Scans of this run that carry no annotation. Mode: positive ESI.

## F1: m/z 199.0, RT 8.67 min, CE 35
70.9 76
83.0 105
84.2 162
92.9 164
97.1 115
100.1 170
107.0 85
114.0 103
128.4 164
139.4 163
157.1 116
157.9 999
163.3 100
181.1 625

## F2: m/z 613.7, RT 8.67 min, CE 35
353.5 999

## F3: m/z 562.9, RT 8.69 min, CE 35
545.0 999

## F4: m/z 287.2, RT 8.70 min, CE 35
127.1 137
163.1 704
189.2 332
199.0 127
211.1 313
222.9 513
224.9 999
240.1 86
241.1 377
246.1 649
260.1 127
269.9 854

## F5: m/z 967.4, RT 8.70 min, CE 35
612.6 946
690.3 999

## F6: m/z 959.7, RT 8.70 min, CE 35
371.6 999

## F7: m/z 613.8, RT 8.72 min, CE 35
360.9 999

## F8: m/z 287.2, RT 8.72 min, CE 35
187.0 275
244.6 514
269.1 999
270.1 608

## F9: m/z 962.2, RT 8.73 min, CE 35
369.8 999

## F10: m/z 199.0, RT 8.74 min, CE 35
69.1 718
81.1 249
82.8 633
83.9 217
93.0 369
96.9 235
100.2 247
110.9 356
121.1 307
121.9 181
135.9 215
157.9 999
163.1 327
181.0 527

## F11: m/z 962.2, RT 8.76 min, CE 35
653.6 755
701.4 336
756.5 798
897.5 935
953.3 999

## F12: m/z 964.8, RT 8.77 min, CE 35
943.8 999

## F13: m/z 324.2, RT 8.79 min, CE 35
268.2 999

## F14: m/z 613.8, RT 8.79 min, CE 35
472.5 567
507.2 910
551.6 999
556.9 945
567.2 395
568.2 931
589.4 608
595.7 410
597.0 676

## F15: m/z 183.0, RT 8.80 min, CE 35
141.9 999
165.1 20

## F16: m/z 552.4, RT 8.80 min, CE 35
191.0 999
336.7 430
517.1 443

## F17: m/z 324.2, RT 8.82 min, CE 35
212.1 36
268.2 999

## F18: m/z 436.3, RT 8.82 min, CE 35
259.9 41
260.8 24
279.2 35
391.0 999
415.2 25
417.6 44
428.0 42

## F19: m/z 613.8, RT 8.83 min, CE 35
221.2 999
432.2 290
510.8 334
576.5 329

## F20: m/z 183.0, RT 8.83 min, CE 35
139.0 38
141.9 999

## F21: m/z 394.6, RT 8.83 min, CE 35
249.4 512
292.8 440
298.0 999
348.1 652
376.5 368

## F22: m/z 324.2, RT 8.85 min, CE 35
212.0 25
268.1 999

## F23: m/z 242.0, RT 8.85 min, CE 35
197.7 47
200.9 999
206.2 30
224.2 256
225.3 121
236.1 85

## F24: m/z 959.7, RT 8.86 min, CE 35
464.7 999

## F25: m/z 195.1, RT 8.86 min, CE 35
89.0 95
122.1 32
133.1 338
138.0 999
150.9 51
153.1 91
154.0 186
155.1 21
162.9 25
168.0 22
174.4 21
177.0 297
195.3 102

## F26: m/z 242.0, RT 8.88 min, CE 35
200.9 999
231.0 219

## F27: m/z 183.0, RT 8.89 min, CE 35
141.9 999
159.8 35

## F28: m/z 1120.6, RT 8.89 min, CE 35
443.3 747
1018.5 999

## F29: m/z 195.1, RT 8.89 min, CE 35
88.8 72
132.8 73
138.1 999
151.2 48
153.5 38
154.1 65
174.6 131
176.8 93

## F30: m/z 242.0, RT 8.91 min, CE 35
200.7 999
210.2 28
224.2 103

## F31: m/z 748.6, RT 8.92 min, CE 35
656.0 999
709.7 734
711.6 945
745.2 973

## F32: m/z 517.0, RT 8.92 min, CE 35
209.2 194
352.3 895
465.7 629
472.8 345
489.7 213
495.9 343
499.4 250
516.7 999

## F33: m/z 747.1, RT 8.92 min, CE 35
519.1 488
600.8 999
626.7 957

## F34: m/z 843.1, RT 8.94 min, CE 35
279.4 999

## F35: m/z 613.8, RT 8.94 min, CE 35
595.3 999
596.1 546

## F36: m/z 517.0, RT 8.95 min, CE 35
168.1 470
262.1 342
382.3 543
494.3 999
498.8 124

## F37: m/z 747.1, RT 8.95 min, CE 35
608.3 999

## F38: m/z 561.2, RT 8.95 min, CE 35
548.3 999

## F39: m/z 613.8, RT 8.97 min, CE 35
568.7 999

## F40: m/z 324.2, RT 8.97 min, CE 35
212.2 24
213.1 34
245.2 26
268.4 387
269.2 999

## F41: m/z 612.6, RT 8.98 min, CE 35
190.3 948
235.1 460
298.7 340
355.1 898
571.9 999
586.8 707

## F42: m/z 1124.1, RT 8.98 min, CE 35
371.4 952
506.5 686
593.2 207
955.6 999
1124.2 480

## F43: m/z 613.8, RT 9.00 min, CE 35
472.5 774
528.9 999

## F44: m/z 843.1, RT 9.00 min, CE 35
335.9 999

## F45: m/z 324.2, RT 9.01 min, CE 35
167.1 44
198.9 36
213.1 41
268.1 222
269.2 999
307.0 98

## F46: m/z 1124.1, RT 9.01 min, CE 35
978.4 999

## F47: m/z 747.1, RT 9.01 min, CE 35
366.9 508
611.1 293
738.8 999

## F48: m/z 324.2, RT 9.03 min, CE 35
181.1 20
209.2 46
268.2 498
269.2 999
289.0 40

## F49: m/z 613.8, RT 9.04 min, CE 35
192.1 999
276.8 460
588.6 925

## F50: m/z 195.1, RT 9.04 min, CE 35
89.1 149
111.0 32
133.0 191
138.0 999
149.3 27
151.1 123
153.9 78
177.1 153

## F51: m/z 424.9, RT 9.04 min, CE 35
255.6 895
383.9 999

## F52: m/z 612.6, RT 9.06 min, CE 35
249.0 999
257.2 468

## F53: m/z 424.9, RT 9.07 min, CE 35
186.4 183
192.1 999
239.2 817
298.1 726
367.3 315
384.1 214

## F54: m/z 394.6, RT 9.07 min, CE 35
236.4 524
333.2 999
354.0 647
369.5 213

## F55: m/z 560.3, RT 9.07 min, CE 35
260.3 536
533.0 658
541.8 999
560.6 376

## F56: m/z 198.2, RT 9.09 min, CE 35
69.0 149
72.0 460
97.0 508
100.1 662
110.9 127
112.3 140
114.1 494
121.3 727
128.2 173
135.1 210
138.0 137
156.3 999
157.0 361
179.7 127

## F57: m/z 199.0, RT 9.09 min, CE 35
79.0 142
82.9 541
96.0 218
100.1 662
105.0 230
107.1 143
114.2 193
121.0 144
156.7 223
158.0 999
163.0 557

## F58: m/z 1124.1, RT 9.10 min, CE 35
353.6 193
795.7 358
992.5 266
1077.7 999

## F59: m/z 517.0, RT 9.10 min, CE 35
310.3 406
337.6 766
358.9 700
471.1 453
476.1 999

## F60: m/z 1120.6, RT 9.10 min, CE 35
344.9 562
744.9 999
888.1 355

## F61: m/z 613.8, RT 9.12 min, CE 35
292.8 915
470.9 999

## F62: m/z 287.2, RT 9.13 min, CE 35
159.4 301
183.1 207
186.8 226
225.0 862
241.5 553
245.3 999
263.9 285
269.3 269

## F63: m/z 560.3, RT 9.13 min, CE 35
161.3 219
518.8 151
537.3 999

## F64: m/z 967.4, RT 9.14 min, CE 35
355.9 999
815.7 899
892.8 539

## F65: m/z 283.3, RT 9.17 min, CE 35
88.9 147
92.9 133
95.1 206
109.1 512
133.1 228
134.9 139
136.9 253
162.9 353
177.0 188
194.8 363
223.5 140
241.8 999
247.2 856
265.2 814

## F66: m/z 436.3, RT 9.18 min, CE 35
149.1 38
211.0 43
260.5 28
278.8 57
373.6 60
391.0 999
394.7 24
411.9 22
415.2 38
427.4 31

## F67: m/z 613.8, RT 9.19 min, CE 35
569.8 999

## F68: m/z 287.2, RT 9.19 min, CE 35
97.5 226
186.9 143
199.3 999
224.9 530
241.3 242
251.0 229

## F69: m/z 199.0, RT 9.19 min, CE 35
68.7 98
72.0 101
72.9 76
94.3 59
96.7 228
110.9 146
135.2 93
139.1 120
157.2 95
158.0 999
178.6 213
181.3 64
183.1 169
198.9 85

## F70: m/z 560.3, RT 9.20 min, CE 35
501.0 999

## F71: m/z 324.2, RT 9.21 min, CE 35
212.3 38
268.2 999

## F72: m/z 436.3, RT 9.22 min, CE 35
260.4 69
296.0 24
313.1 30
332.6 25
376.2 29
391.2 999
395.1 27
395.8 27
400.2 25
418.3 112

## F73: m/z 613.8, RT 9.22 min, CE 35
218.9 999
298.1 805

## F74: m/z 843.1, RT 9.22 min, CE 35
834.4 999

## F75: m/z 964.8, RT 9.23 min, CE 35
379.7 400
442.3 999
444.6 927
457.4 798

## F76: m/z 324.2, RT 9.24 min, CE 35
268.2 999

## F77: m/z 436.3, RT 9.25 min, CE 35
376.4 78
390.7 247
391.3 999
392.6 87
398.6 78

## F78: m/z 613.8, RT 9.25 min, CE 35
596.2 999

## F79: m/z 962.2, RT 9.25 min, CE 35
631.0 136
803.2 167
867.6 159
897.5 144
926.7 999

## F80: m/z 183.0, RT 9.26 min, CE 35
142.0 999

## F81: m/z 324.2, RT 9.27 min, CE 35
212.1 35
268.3 999

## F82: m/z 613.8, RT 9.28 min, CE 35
329.1 999

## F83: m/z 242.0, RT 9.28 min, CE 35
149.1 135
201.0 999
205.9 209
210.0 176

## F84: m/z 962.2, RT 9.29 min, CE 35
962.2 999

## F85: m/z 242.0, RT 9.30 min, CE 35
171.4 26
182.9 41
199.2 38
200.9 999
218.6 44

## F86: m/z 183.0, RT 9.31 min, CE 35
141.8 999
159.9 44

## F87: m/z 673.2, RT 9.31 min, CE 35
313.0 51
627.3 116
655.0 999
664.7 343
672.9 679

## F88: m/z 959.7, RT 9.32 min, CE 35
761.8 98
908.9 999

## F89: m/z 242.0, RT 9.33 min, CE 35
199.6 28
200.9 999
210.2 86

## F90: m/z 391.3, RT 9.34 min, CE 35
149.0 728
166.7 254
260.3 183
261.3 680
279.9 999
286.3 94
317.3 430
368.6 464

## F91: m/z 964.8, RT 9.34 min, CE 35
925.3 999

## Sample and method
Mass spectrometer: LTQ-FT (Thermo Fisher Scientific)
This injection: a blank or control run
Project: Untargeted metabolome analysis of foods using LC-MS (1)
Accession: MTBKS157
